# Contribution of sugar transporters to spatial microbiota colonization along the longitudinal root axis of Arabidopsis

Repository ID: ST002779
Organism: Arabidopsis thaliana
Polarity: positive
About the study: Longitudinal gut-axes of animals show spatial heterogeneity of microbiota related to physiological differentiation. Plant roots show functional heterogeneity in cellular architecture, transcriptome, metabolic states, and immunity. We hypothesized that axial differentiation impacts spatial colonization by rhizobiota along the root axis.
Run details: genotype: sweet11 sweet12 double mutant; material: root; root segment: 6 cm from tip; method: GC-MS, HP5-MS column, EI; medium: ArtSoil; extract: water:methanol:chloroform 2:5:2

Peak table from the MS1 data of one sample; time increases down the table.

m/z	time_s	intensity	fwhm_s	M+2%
257.1	598	1.3e3	2	-
128.0	598	2.4e3	2	-
156.1	599	2.7e3	2	-
153.0	599	2.2e3	2	-
68.0	599	1.4e3	2	-
352.1	599	1.3e3	1	-
337.1	599	3.7e3	2	-
181.1	599	2.6e3	2	-
238.0	599	2.1e3	1	-
283.1	599	7.3e3	2	12
444.1	600	2.7e3	2	-
158.0	600	2.0e3	2	-
205.0	600	1.9e3	2	-
355.1	600	1.0e4	2	-
443.1	600	5.5e3	1	-
356.0	600	4.4e3	2	-
191.0	600	3.8e3	2	30
357.0	600	2.6e3	2	16
261.0	600	2.6e3	2	-
445.1	600	1.7e3	2	-
339.0	600	1.5e3	2	-
254.0	600	3.1e3	2	10
239.0	600	4.1e3	2	-
97.0	600	2.2e3	4	-
85.0	600	1.6e3	6	-
146.1	600	3.2e3	4	-
305.0	600	1.4e3	2	-
83.0	601	1.9e3	3	-
143.0	602	4.3e3	2	-
71.0	602	2.4e3	3	-
72.1	602	8.7e3	2	-
114.1	602	6.0e3	2	-
103.0	602	4.0e3	2	-
95.0	602	1.9e3	2	-
185.0	602	1.4e3	3	-
128.1	602	4.5e3	2	-
111.1	602	4.4e3	2	-
219.0	602	2.2e3	2	-
303.1	602	2.1e3	2	-
115.0	603	1.9e3	4	-
100.0	603	2.6e3	2	-
243.0	603	2.5e3	2	-
139.0	603	2.1e3	2	-
174.0	603	1.9e3	2	-
223.9	603	1.8e3	1	-
283.0	603	1.5e3	2	23
181.0	604	2.2e3	1	-
337.1	604	1.5e3	2	-
204.0	604	1.6e3	4	-
156.0	604	1.9e3	2	-
275.1	604	1.7e3	1	-
220.1	604	1.1e4	1	12
102.0	604	2.1e3	2	-
154.0	604	3.1e3	2	-
125.0	605	1.5e3	2	-
141.1	605	3.7e3	2	-
159.0	605	3.3e3	2	-
129.0	605	5.5e3	2	-
104.0	605	1.5e3	2	-
217.0	605	1.6e3	2	-
140.0	606	1.6e3	2	-
97.0	608	1.9e3	2	-
141.0	608	1.7e3	2	-
87.9	608	1.3e3	1	-
143.0	608	2.5e3	2	-
229.0	609	3.2e3	1	-
219.1	609	1.6e3	2	-
85.0	609	1.5e3	4	-
71.0	610	1.9e3	4	-
114.1	610	5.1e3	2	-
72.0	610	3.6e3	2	-
128.0	611	1.5e3	2	-
373.1	612	4.1e3	2	25
129.1	613	1.9e3	2	-
160.0	613	6.1e3	2	-
116.0	613	2.4e3	2	-
117.0	613	3.1e3	2	-
125.0	614	1.8e3	2	-
102.0	615	3.7e3	2	-
218.0	615	2.4e3	2	-
100.0	615	1.4e3	6	-
258.1	615	1.5e3	1	-
228.1	616	3.2e3	2	9
290.1	617	2.1e3	2	16
175.1	617	1.7e3	1	-
86.0	617	1.5e3	2	-
174.1	617	6.5e3	2	-
248.1	617	6.3e3	2	16
257.0	619	1.7e3	2	-
185.1	619	1.6e3	2	-
129.0	620	1.9e3	2	-
350.1	622	1.7e3	2	-
182.0	622	1.6e3	1	-
142.1	622	2.5e3	2	-
129.0	623	2.5e3	2	-
185.1	623	1.4e3	2	-
70.0	623	2.1e3	2	-
201.0	624	1.4e3	2	-
205.0	624	1.4e3	2	-
257.1	626	3.1e3	1	-
142.0	627	4.2e3	2	-
283.1	627	1.5e3	2	22
174.0	628	1.4e3	1	-
258.0	628	1.9e3	1	-
209.0	629	1.8e3	3	-
156.0	630	1.7e3	2	-
229.1	631	7.2e3	2	12
129.0	631	2.5e3	2	-
145.0	631	1.4e3	2	-
117.0	631	5.8e3	2	-
132.0	631	2.5e3	2	-
146.1	631	1.5e3	2	-
142.0	633	3.5e3	2	-
71.1	633	3.6e3	2	-
85.0	633	2.4e3	3	-
70.0	634	2.5e3	3	-
184.0	634	4.3e3	2	-
82.0	634	2.1e3	2	-
171.0	634	1.8e3	2	-
283.1	634	6.8e3	2	11
195.0	634	1.7e3	2	-
282.0	634	1.5e3	2	-
337.1	635	4.7e3	2	8
352.1	635	2.9e3	2	17
129.0	635	6.8e3	2	-
157.1	635	4.9e3	2	-
111.0	635	2.1e3	2	-
83.0	635	1.8e3	3	-
253.0	635	1.5e3	6	-
252.0	636	3.9e3	2	-
98.0	636	1.3e3	2	-
209.0	636	2.7e3	2	-
115.0	636	1.9e3	2	-
128.0	636	3.1e3	2	-
141.0	636	1.8e3	2	-
243.1	636	1.9e3	2	19
187.1	637	6.9e3	1	-
171.0	637	3.0e3	2	-
146.0	638	6.4e3	2	-
218.1	638	2.3e3	1	-
188.0	638	1.9e3	2	-
347.1	638	1.6e3	1	-
174.0	638	1.3e3	2	-
332.1	638	1.3e3	2	-
221.0	638	1.8e3	1	-
262.0	638	1.4e3	2	-
350.1	638	1.0e4	1	19
160.0	639	1.4e3	3	-
142.0	640	1.9e3	2	-
141.0	642	1.3e3	2	-
255.1	643	5.5e3	2	19
70.0	643	1.9e3	2	-
72.1	643	1.1e4	2	-
210.9	644	1.7e3	2	12
283.0	644	1.3e3	2	-
139.0	646	1.8e3	2	-
229.0	647	1.8e3	2	-
133.0	647	3.6e3	2	-
227.0	647	2.6e3	2	-
253.0	647	5.6e3	1	12
225.0	647	3.3e3	1	-
269.0	647	1.9e3	2	22
136.0	647	1.7e3	2	-
134.9	647	1.5e3	2	-
236.9	647	1.3e3	2	-
179.0	648	4.2e3	2	29
243.0	648	2.5e3	1	-
283.1	649	3.0e3	2	15
352.1	649	2.2e3	2	-
142.0	649	6.5e3	2	-
206.0	649	5.0e3	2	-
337.1	649	2.6e3	2	14
100.0	650	2.3e3	2	-
243.0	650	1.8e3	2	-
131.0	652	8.1e3	3	-
97.0	652	1.5e3	3	-
328.9	653	1.7e3	2	-
505.1	653	1.9e3	2	-
415.0	654	6.1e3	2	30
341.0	654	5.2e3	2	24
399.0	654	2.8e3	2	-
327.0	654	7.4e3	2	-
503.1	654	4.9e3	2	-
271.0	654	5.3e3	2	10
200.0	654	1.4e3	2	-
98.0	654	2.6e3	2	-
84.0	655	1.6e3	4	-
85.1	655	5.1e3	2	-
99.0	655	2.7e3	3	-
113.0	655	2.0e3	2	-
150.0	655	1.7e3	2	-
71.1	655	6.6e3	2	-
143.0	655	3.3e3	2	-
70.0	655	2.5e3	3	-
101.0	655	8.1e3	2	-
307.1	655	7.6e3	2	16
117.0	655	7.1e3	2	-
171.0	655	5.4e3	2	20
192.0	655	3.1e3	2	-
135.0	655	2.3e3	2	-
218.0	655	1.8e3	2	-
116.0	655	1.8e3	2	-
155.0	655	1.6e3	3	-
163.0	655	1.3e3	2	-
218.9	655	1.3e3	2	-
175.0	656	1.0e4	2	24
335.1	656	9.7e3	2	19
265.1	656	6.8e3	2	18
217.1	656	6.6e3	2	-
263.1	656	6.1e3	2	-
72.1	656	5.0e3	2	-
221.0	656	3.8e3	2	-
306.1	656	3.8e3	2	-
319.0	656	3.4e3	2	15
305.1	656	2.4e3	2	-
129.0	656	2.1e3	4	-
202.9	656	2.0e3	1	-
193.0	656	1.4e3	2	-
102.0	656	1.4e3	2	-
115.0	656	1.6e3	2	-
119.0	656	1.5e3	3	-
204.0	656	1.3e3	2	-
141.0	656	1.5e3	4	-
209.0	657	1.5e3	3	-
243.1	658	2.9e3	2	-
244.0	658	1.3e3	2	-
97.1	660	4.0e3	4	-
99.1	660	3.6e3	3	-
123.1	660	2.2e3	2	-
109.0	660	1.6e3	3	-
81.0	660	1.5e3	3	-
67.0	660	1.7e3	2	-
200.1	661	1.6e3	2	-
86.0	661	2.5e3	2	-
67.0	661	2.0e3	2	-
146.0	661	3.2e3	2	-
87.0	661	1.6e3	2	-
103.0	662	7.0e3	2	-
128.0	662	6.6e3	2	-
101.0	662	5.8e3	2	-
88.0	662	3.2e3	2	-
145.0	662	1.8e3	2	-
61.0	662	1.5e3	2	-
105.0	662	1.4e3	2	-
115.1	662	1.0e4	2	-
100.0	662	9.4e3	1	-
161.1	662	6.6e3	2	12
129.0	662	2.5e3	2	-
201.0	662	2.0e3	2	-
102.0	662	1.8e3	2	-
172.0	662	1.6e3	2	-
89.0	662	1.5e3	3	-
111.0	662	3.0e3	2	-
141.0	662	1.9e3	2	-
227.0	662	1.8e3	3	-
275.1	662	1.4e3	2	-
221.0	664	4.1e3	2	21
341.0	664	2.1e3	2	24
128.1	666	2.8e3	2	-
110.0	666	2.0e3	2	-
90.8	666	1.8e3	1	-
228.1	666	1.8e3	2	-
109.1	667	1.0e4	2	-
96.1	667	8.1e3	2	-
72.1	667	7.3e3	2	-
132.0	667	6.4e3	2	-
201.1	667	6.2e3	2	10
113.1	667	6.2e3	2	-
173.0	667	6.1e3	2	-
95.1	667	5.2e3	2	-
70.0	667	5.2e3	2	-
71.1	667	4.0e3	2	-
116.0	667	3.7e3	2	-
87.1	667	3.6e3	2	-
185.0	667	3.0e3	2	-
172.1	667	2.7e3	2	-
227.1	667	1.7e3	2	-
104.9	667	1.6e3	2	-
199.0	667	1.5e3	3	-
187.0	667	1.4e3	2	-
214.1	667	5.8e3	2	-
121.1	667	5.8e3	2	16
61.0	667	2.8e3	2	-
137.1	667	2.7e3	2	-
81.0	667	2.6e3	2	-
82.0	667	2.2e3	2	-
93.0	667	2.1e3	2	-
101.0	667	2.1e3	2	-
89.0	667	1.9e3	2	-
91.0	667	1.9e3	3	-
171.0	667	2.3e3	2	-
67.0	667	1.9e3	2	-
244.1	668	1.7e3	2	-
191.1	668	9.6e3	2	14
146.1	668	3.0e3	2	-
86.0	669	2.1e3	2	-
142.1	669	7.0e3	2	-
115.0	669	3.2e3	4	-
102.0	669	2.3e3	2	-
289.1	669	2.2e3	2	-
267.0	669	3.6e3	2	-
268.0	669	2.0e3	2	-
349.1	669	2.6e3	2	-
369.1	670	2.6e3	2	11
205.0	670	2.2e3	2	-
221.0	670	2.7e3	2	-
340.9	671	1.5e3	3	-
156.0	671	5.1e3	2	-
306.1	672	3.0e3	1	-
114.0	672	2.4e3	2	-
208.0	673	2.4e3	4	-
129.0	674	3.1e3	5	-
293.1	674	3.0e3	2	-
250.1	674	2.1e3	2	18
348.1	674	2.0e3	2	-
317.1	674	1.4e3	2	-
219.1	674	7.2e3	2	-
189.0	674	3.3e3	2	-
223.0	674	1.4e3	2	-
349.1	674	1.8e3	2	-
117.0	674	6.7e3	3	-
220.1	674	2.6e3	2	-
160.0	674	1.9e3	2	-
306.1	675	4.6e3	2	19
216.0	675	4.2e3	2	-
142.0	675	3.2e3	2	-
163.0	675	2.8e3	2	-
132.0	675	2.5e3	4	-
205.0	675	1.6e3	2	-
133.0	675	6.6e3	4	-
334.1	675	3.2e3	2	-
292.1	675	2.6e3	2	-
190.0	675	1.9e3	3	-
245.0	675	1.8e3	2	-
244.0	675	1.7e3	2	-
118.0	675	1.6e3	3	-
74.0	675	8.7e3	4	-
172.0	675	2.0e3	2	-
70.0	675	2.5e3	4	-
154.1	676	2.7e3	2	-
228.1	676	2.0e3	1	-
113.0	676	1.5e3	3	-
121.5	676	5.2e3	2	-
72.1	676	4.1e3	3	-
86.0	676	2.4e3	3	-
214.0	676	2.1e3	2	-
140.0	676	4.2e3	2	-
82.0	676	2.1e3	2	-
85.0	676	2.0e3	4	-
83.0	676	2.0e3	3	-
93.3	676	1.6e3	2	-
99.0	676	1.5e3	3	-
112.0	676	1.5e3	2	-
237.1	677	3.3e3	2	-
171.0	677	2.1e3	2	-
238.0	677	1.4e3	2	-
84.0	677	6.2e3	2	-
96.0	677	3.9e3	2	-
61.0	677	3.5e3	2	-
170.0	677	1.5e3	2	-
297.1	677	2.4e3	2	-
283.1	677	2.0e3	2	-
198.0	677	1.5e3	2	-
224.0	677	1.5e3	2	-
146.1	679	4.4e3	2	-
144.1	679	3.8e3	2	-
232.1	679	3.3e3	2	-
140.0	679	2.1e3	2	-
102.0	679	1.7e3	2	-
219.0	679	1.6e3	2	-
216.1	680	1.0e4	2	14
100.0	680	9.3e3	2	-
143.0	680	8.9e3	2	-
142.0	680	7.3e3	2	-
130.0	680	7.0e3	3	-
144.7	680	3.0e3	2	-
214.1	680	2.7e3	2	-
101.0	680	2.3e3	2	-
87.0	680	2.1e3	2	-
172.1	680	6.4e3	2	-
133.0	680	6.4e3	2	-
114.0	680	2.4e3	2	-
128.1	680	2.3e3	1	-
221.1	680	2.2e3	2	-
119.0	680	1.5e3	2	-
68.0	680	1.7e3	2	-
71.1	681	3.4e3	3	-
299.0	682	2.1e3	2	-
144.0	683	4.6e3	2	-
145.0	683	2.3e3	2	-
121.0	683	1.8e3	2	-
109.1	683	7.1e3	2	-
216.1	683	6.8e3	2	-
96.0	683	4.0e3	2	-
95.0	683	3.7e3	2	-
129.0	683	3.0e3	2	-
87.0	683	2.8e3	2	-
141.0	683	2.4e3	2	-
110.0	683	2.0e3	3	-
252.0	683	1.8e3	2	-
